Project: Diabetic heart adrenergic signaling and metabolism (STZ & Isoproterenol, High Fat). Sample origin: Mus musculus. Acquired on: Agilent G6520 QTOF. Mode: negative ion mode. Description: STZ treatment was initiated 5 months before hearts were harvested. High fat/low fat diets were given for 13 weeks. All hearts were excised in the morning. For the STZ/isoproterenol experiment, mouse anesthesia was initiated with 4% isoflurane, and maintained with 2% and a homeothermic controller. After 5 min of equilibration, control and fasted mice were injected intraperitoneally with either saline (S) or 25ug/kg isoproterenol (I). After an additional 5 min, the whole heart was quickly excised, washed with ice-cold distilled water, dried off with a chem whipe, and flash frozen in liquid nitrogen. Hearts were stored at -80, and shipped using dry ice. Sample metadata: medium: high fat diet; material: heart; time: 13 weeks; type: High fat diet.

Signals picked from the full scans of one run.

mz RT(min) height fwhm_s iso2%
360.857 20.20 1.2e3 23 -
194.933 20.22 4.4e3 31 -
330.865 20.22 3.1e3 18 -
232.893 20.24 4.5e3 23 -
238.889 20.24 1.2e3 37 -
280.893 20.24 1.0e3 39 -
336.870 20.25 3.5e3 35 -
450.815 20.25 1.7e3 44 -
454.804 20.25 1.4e3 27 -
315.866 20.25 1.2e3 34 -
514.758 20.25 1.1e3 22 -
237.889 20.25 1.1e3 34 -
496.770 20.25 8.4e2 24 -
394.827 20.27 2.2e3 29 -
158.918 20.27 1.8e3 19 -
452.790 20.27 1.2e3 15 -
340.861 20.27 9.1e2 39 -
505.236 20.29 9.3e2 47 -
255.898 20.29 8.4e2 10 -
352.840 20.30 2.0e3 41 -
316.860 20.30 1.5e3 18 -
414.826 20.30 1.3e3 19 -
196.906 20.30 9.5e2 20 -
118.943 20.32 2.9e3 46 -
156.925 20.32 2.8e3 47 -
1017.932 20.32 2.3e3 26 -
436.803 20.32 2.2e3 18 -
434.812 20.32 1.9e3 14 -
358.865 20.32 1.1e3 10 -
396.833 20.32 9.7e2 19 -
326.971 20.32 8.7e2 20 -
376.823 20.34 1.3e3 31 -
274.864 20.34 9.5e2 7 -
356.836 20.39 2.9e3 32 -
220.887 20.39 1.2e3 39 -
218.883 20.39 8.4e2 11 -
297.853 20.40 1.1e3 16 -
200.934 20.42 1.2e3 47 -
338.867 20.44 1.7e3 37 -
316.864 20.45 1.1e3 17 -
256.889 20.45 1.0e3 18 -
276.875 20.47 1.4e3 21 -
374.829 20.49 4.5e3 37 -
434.804 20.49 2.4e3 9 -
214.878 20.50 1.4e3 20 -
298.854 20.50 1.2e3 28 -
258.905 20.52 1.3e3 7 -
354.834 20.52 1.1e3 22 -
253.909 20.52 9.1e2 26 -
347.028 20.52 9.0e2 7 -
318.858 20.53 1.1e3 37 -
356.830 20.55 2.6e3 14 -
178.873 20.57 1.2e3 17 -
274.866 20.58 1.2e3 16 -
297.855 20.60 1.2e3 16 -
178.955 20.60 9.0e2 32 -
392.841 20.63 1.4e3 39 -
152.918 20.63 1.2e3 28 -
256.885 20.63 9.5e2 9 -
398.833 20.65 1.0e3 27 -
260.898 20.67 1.0e3 25 -
358.860 20.67 9.6e2 7 -
373.838 20.68 1.1e3 19 -
432.803 20.70 1.7e3 25 -
354.831 20.70 1.5e3 20 -
476.802 20.70 1.3e3 42 -
194.893 20.72 2.8e3 8 -
134.885 20.72 1.1e3 27 -
116.947 20.72 8.5e2 21 -
372.838 20.73 3.6e3 24 -
330.879 20.73 2.2e3 16 -
272.864 20.73 1.7e3 11 -
398.837 20.73 1.0e3 16 -
262.990 20.77 3.5e3 33 -
235.900 20.77 1.9e3 28 -
390.849 20.78 2.6e3 24 -
295.864 20.78 1.3e3 21 -
384.947 20.82 1.6e3 19 -
332.851 20.85 8.3e2 5 -
396.839 20.87 1.1e3 32 -
138.932 20.90 9.9e2 15 -
461.247 20.92 1.1e3 13 -
156.929 20.93 1.2e3 12 -
196.899 20.97 1.2e3 7 -
332.844 20.98 1.0e3 27 -
260.901 21.05 9.5e2 15 -
112.929 21.07 9.9e2 13 -
123.998 21.08 1.0e3 31 -
233.911 21.10 3.8e3 21 -
214.902 21.12 1.9e3 25 -
461.251 21.12 1.3e3 44 -
210.919 21.15 2.1e3 23 -
364.871 21.15 1.7e3 26 -
312.888 21.15 1.5e3 18 -
287.896 21.15 1.4e3 17 -
138.930 21.15 1.1e3 16 -
134.856 21.15 9.0e2 6 -
476.071 21.16 1.4e3 14 -
366.870 21.16 1.3e3 9 -
292.876 21.18 3.8e3 24 -
288.895 21.18 3.7e3 19 -
136.927 21.18 2.4e3 52 -
336.881 21.20 2.5e3 30 -
396.846 21.21 1.5e3 20 -
487.261 21.21 1.3e3 15 -
310.885 21.23 1.9e3 24 -
580.019 21.25 8.4e2 39 -
358.106 21.26 2.7e3 6 -
257.911 21.26 1.3e3 29 -
531.050 21.26 8.7e2 7 -
344.092 21.28 1.8e3 6 -
247.041 21.28 1.7e3 19 -
419.990 21.28 1.2e3 10 -
384.014 21.30 4.7e3 9 -
350.843 21.30 2.9e3 8 31
196.892 21.30 2.6e3 16 -
136.883 21.30 2.4e3 10 -
192.898 21.30 1.2e3 10 -
261.057 21.30 9.7e2 10 -
159.882 21.30 9.5e2 10 -
195.893 21.31 4.0e3 9 -
116.922 21.31 3.5e3 7 -
440.007 21.31 1.4e3 8 -
399.987 21.31 1.4e3 11 -
725.074 21.31 9.9e2 5 -
421.987 21.31 9.9e2 10 -
461.958 21.33 8.4e2 8 -
747.293 21.35 3.7e3 10 17
732.050 21.35 2.8e3 13 -
448.946 21.35 1.2e3 9 -
405.983 21.35 1.2e3 37 -
1058.105 21.36 1.8e3 10 -
1095.331 21.36 1.2e3 9 -
748.028 21.36 1.1e3 8 -
371.006 21.38 1.3e3 21 -
445.996 21.38 1.0e3 21 -
136.025 21.38 9.3e2 29 -
734.017 21.40 1.8e3 28 -
426.982 21.41 3.5e3 20 -
1081.051 21.41 2.3e3 24 -
386.978 21.41 1.6e3 33 -
482.949 21.41 8.4e2 32 -
267.059 21.43 2.1e3 32 -
150.970 21.43 1.9e3 31 -
1089.039 21.43 8.4e2 26 -
466.971 21.45 2.6e3 31 -
390.985 21.45 2.5e3 37 -
484.959 21.45 1.6e3 25 -
1103.030 21.45 1.4e3 25 -
740.017 21.45 1.3e3 9 -
373.018 21.45 1.1e3 31 -
505.968 21.45 9.6e2 15 -
640.911 21.46 1.6e3 23 -
564.934 21.46 1.3e3 24 -
1082.050 21.46 1.1e3 26 -
1088.060 21.46 9.4e2 25 -
755.008 21.48 4.2e3 29 -
577.034 21.48 3.6e3 25 -
581.947 21.48 2.0e3 25 -
703.045 21.48 2.0e3 29 -
388.979 21.48 1.2e3 24 -
1045.100 21.50 1.4e3 24 -
582.946 21.50 1.4e3 25 -
776.997 21.50 1.1e3 9 -
510.957 21.51 2.6e3 28 -
1087.057 21.51 1.8e3 27 -
698.065 21.51 1.6e3 23 -
422.946 21.51 1.1e3 25 -
451.995 21.51 8.7e2 36 -
734.011 21.53 2.2e3 8 -
563.939 21.53 1.7e3 24 -
192.978 21.53 1.4e3 34 -
776.990 21.53 1.3e3 32 -
1044.098 21.55 3.9e3 24 -
739.021 21.55 3.7e3 31 -
442.933 21.55 1.6e3 36 -
138.971 21.55 1.6e3 26 -
1067.064 21.55 1.3e3 25 -
450.994 21.56 3.8e3 35 -
1066.079 21.56 2.6e3 24 -
588.932 21.56 1.4e3 24 -
658.923 21.56 1.3e3 22 -
737.013 21.56 1.3e3 23 -
654.097 21.58 8.6e2 25 -
528.968 21.60 1.6e3 33 -
432.984 21.60 1.3e3 34 -
449.996 21.60 9.1e2 19 -
420.949 21.61 1.8e3 29 -
756.013 21.61 1.5e3 28 -
828.952 21.61 9.4e2 20 -
504.969 21.63 4.1e3 24 -
96.962 21.63 2.1e3 33 -
408.984 21.63 1.3e3 23 -
371.010 21.70 1.3e3 26 -
312.885 21.70 1.0e3 20 -
178.878 21.75 2.5e3 7 -
524.922 21.75 2.2e3 11 26
283.251 21.75 1.4e3 14 -
192.899 21.76 2.9e3 12 -
135.885 21.76 2.2e3 9 -
270.875 21.76 1.5e3 11 -
132.890 21.76 9.0e2 10 -
196.893 21.78 4.7e3 12 -
159.881 21.78 2.0e3 12 -
177.884 21.78 2.0e3 13 -
117.921 21.78 1.4e3 11 -
373.015 21.78 1.0e3 9 -
376.840 21.80 8.7e2 11 -
137.883 21.80 8.4e2 9 -
274.867 21.81 3.8e3 14 -
352.841 21.83 1.3e3 16 -
357.068 21.86 2.0e3 12 -
637.089 21.88 2.2e3 5 -
173.046 21.88 1.2e3 7 -
388.975 21.88 9.8e2 10 -
303.068 21.89 3.7e3 8 -
389.057 21.89 1.2e3 6 -
317.084 21.89 1.2e3 6 -
404.111 21.89 1.1e3 9 -
214.905 21.89 8.3e2 13 -
132.021 21.91 3.6e3 8 -
168.019 21.91 2.2e3 7 -
285.059 21.91 1.9e3 7 -
114.996 21.91 1.6e3 10 -
202.024 21.91 1.4e3 9 -
227.054 21.91 1.4e3 7 -
96.002 21.91 1.3e3 8 -
369.548 21.91 9.3e2 9 -
646.091 21.93 2.2e3 8 -
457.084 21.93 1.3e3 8 -
280.000 21.93 1.2e3 10 -
325.089 21.93 1.0e3 10 -
397.979 21.94 2.0e3 10 -
311.033 21.94 1.6e3 9 -
128.026 21.94 1.6e3 165 -
684.109 21.96 2.1e3 7 -
513.970 21.98 1.8e3 9 -
619.100 21.98 9.7e2 7 -
639.078 21.98 9.0e2 6 -
686.094 21.99 1.1e3 10 -
422.069 21.99 9.8e2 7 -
461.255 22.03 8.5e2 7 -
189.029 22.04 1.0e3 7 -
203.044 22.06 1.2e3 13 -
275.003 22.08 2.1e3 7 -
407.258 22.08 1.1e3 8 -
665.042 22.09 2.9e3 10 -
332.014 22.09 1.1e3 7 -
366.871 22.09 8.5e2 16 -
364.871 22.11 1.4e3 17 -
259.907 22.16 1.1e3 27 -
461.248 22.18 8.5e2 7 -
318.871 22.18 8.3e2 17 -
579.004 22.19 2.5e3 9 -
386.970 22.21 1.5e3 10 -
308.994 22.21 9.2e2 12 -
138.931 22.23 1.4e3 76 -
125.016 22.24 8.7e2 8 -
580.020 22.26 1.0e3 21 -
260.905 22.26 8.7e2 34 -
456.948 22.28 2.6e3 13 18
129.011 22.28 2.5e3 10 -
417.077 22.28 1.7e3 7 -
89.036 22.28 9.0e2 9 -
377.976 22.29 4.0e3 12 -
450.928 22.29 3.2e3 13 -
300.002 22.29 2.9e3 13 -
196.025 22.29 1.6e3 9 -
411.058 22.29 1.5e3 11 -
179.018 22.29 1.5e3 9 -
199.031 22.29 1.4e3 8 -
293.982 22.31 3.2e3 10 -
134.027 22.31 2.5e3 9 -
116.061 22.31 2.1e3 20 -
147.020 22.31 1.1e3 11 -
449.931 22.31 9.8e2 12 -
371.956 22.33 3.9e3 10 -
152.036 22.33 1.0e3 9 -
742.037 22.34 2.8e3 9 -
619.995 22.34 2.1e3 9 -
764.019 22.34 8.8e2 10 -
302.997 22.34 8.4e2 9 -
461.251 22.36 1.0e3 23 -
259.909 22.38 1.1e3 5 -
487.260 22.43 9.1e2 66 -
176.886 22.46 1.0e3 7 -
184.974 22.47 3.0e3 9 -
206.956 22.47 8.6e2 10 -
259.007 22.52 1.1e3 41 -
350.843 22.56 8.8e2 27 -
272.868 22.59 3.0e3 170 -
287.897 22.59 1.4e3 49 -
196.963 22.61 1.3e3 11 -
260.903 22.61 9.6e2 9 -
152.975 22.61 8.5e2 8 -
194.898 22.66 3.4e3 50 -
168.980 22.69 2.0e3 10 -
288.895 22.71 3.6e3 45 -
366.871 22.74 1.0e3 32 -
338.880 22.74 9.0e2 7 -
294.873 22.74 8.7e2 25 -
335.885 22.76 1.2e3 55 -
293.875 22.79 9.5e2 33 -
294.872 22.81 9.9e2 30 -
197.027 22.82 1.0e3 31 -
196.892 22.86 2.0e3 75 -
228.997 22.86 1.9e3 8 -
330.897 22.86 9.0e2 9 -
311.892 22.89 8.7e2 28 -
116.947 22.91 1.3e3 20 -
259.004 22.94 1.0e3 19 -
370.850 22.99 9.9e2 45 -
330.901 23.01 8.5e2 11 -
260.904 23.01 8.4e2 30 -
156.934 23.07 1.9e3 35 -
116.949 23.07 1.3e3 14 -
234.909 23.09 3.6e3 280 -
168.971 23.09 3.2e3 8 -
324.920 23.09 2.9e3 9 -
78.953 23.09 2.3e3 9 -
402.894 23.09 1.7e3 9 -
150.961 23.09 1.0e3 9 -
380.887 23.09 9.1e2 25 -
322.913 23.10 1.6e3 8 -
166.964 23.10 1.4e3 9 -
246.944 23.10 1.1e3 8 -
262.991 23.25 1.6e3 76 -
259.007 23.25 1.2e3 6 -
440.851 23.25 1.1e3 68 -
287.895 23.27 1.4e3 13 -
366.869 23.27 1.1e3 39 -
138.932 23.30 9.6e2 52 -
194.901 23.32 2.4e3 15 -
352.840 23.35 9.5e2 22 -
259.004 23.37 9.2e2 8 -
337.881 23.39 1.3e3 75 -
418.090 23.40 2.5e3 11 -
294.872 23.40 8.8e2 15 -
364.871 23.44 1.9e3 91 -
318.865 23.49 8.5e2 14 -
259.007 23.50 9.1e2 14 -
338.877 23.52 1.2e3 140 -
155.936 23.55 1.6e3 284 -
214.901 23.60 2.2e3 283 -
260.903 23.62 1.0e3 20 -
311.891 23.65 9.9e2 40 -
335.885 23.67 1.2e3 48 -
330.897 23.67 1.1e3 31 -
983.961 23.70 1.3e3 44 -
116.950 23.73 1.4e3 39 -
294.875 23.73 8.6e2 42 -
176.034 23.75 8.4e2 50 -
398.991 23.78 2.2e3 10 -
230.902 23.80 9.5e2 14 -
194.899 23.82 2.9e3 6 -
350.841 23.83 1.1e3 34 -
395.849 23.83 8.5e2 104 -
407.989 23.87 1.4e3 8 -
357.071 23.87 1.1e3 24 -
603.935 23.87 9.1e2 42 -
463.954 23.88 2.9e3 14 -
346.038 23.88 1.6e3 15 -
397.845 23.88 1.3e3 59 -
485.950 23.88 1.1e3 14 -
456.812 23.88 9.9e2 17 -
529.969 23.88 8.8e2 13 -
503.976 23.90 3.0e3 11 -
581.948 23.90 1.4e3 9 -
469.960 23.90 1.3e3 12 -
158.914 23.90 1.0e3 16 -
483.959 23.90 9.9e2 10 -
525.956 23.90 8.4e2 13 -
368.983 23.92 1.4e3 10 -
534.785 23.92 1.1e3 24 -
262.990 23.93 4.0e3 27 -
259.007 23.93 1.1e3 11 -
474.820 23.95 1.6e3 32 -
330.895 23.95 9.2e2 17 -
360.952 24.07 4.1e3 11 -
344.991 24.08 2.4e3 10 -
398.843 24.08 9.1e2 44 -
376.924 24.10 1.3e3 12 -
337.880 24.12 1.5e3 46 -
314.889 24.17 1.1e3 62 -
207.057 24.18 1.9e3 169 -
337.884 24.20 1.3e3 9 -
176.035 24.20 8.7e2 17 -
287.896 24.22 1.3e3 32 -
330.900 24.25 1.1e3 10 -
330.896 24.27 8.6e2 14 -
174.943 24.30 2.1e3 280 -
337.881 24.35 1.6e3 19 -
228.998 24.38 1.2e3 43 -
350.841 24.38 9.4e2 63 -
260.905 24.43 1.1e3 207 -
209.025 24.50 1.2e3 17 -
290.481 24.51 3.5e3 14 -
499.999 24.51 3.3e3 15 -
269.504 24.51 2.6e3 13 -
251.494 24.51 1.2e3 12 -
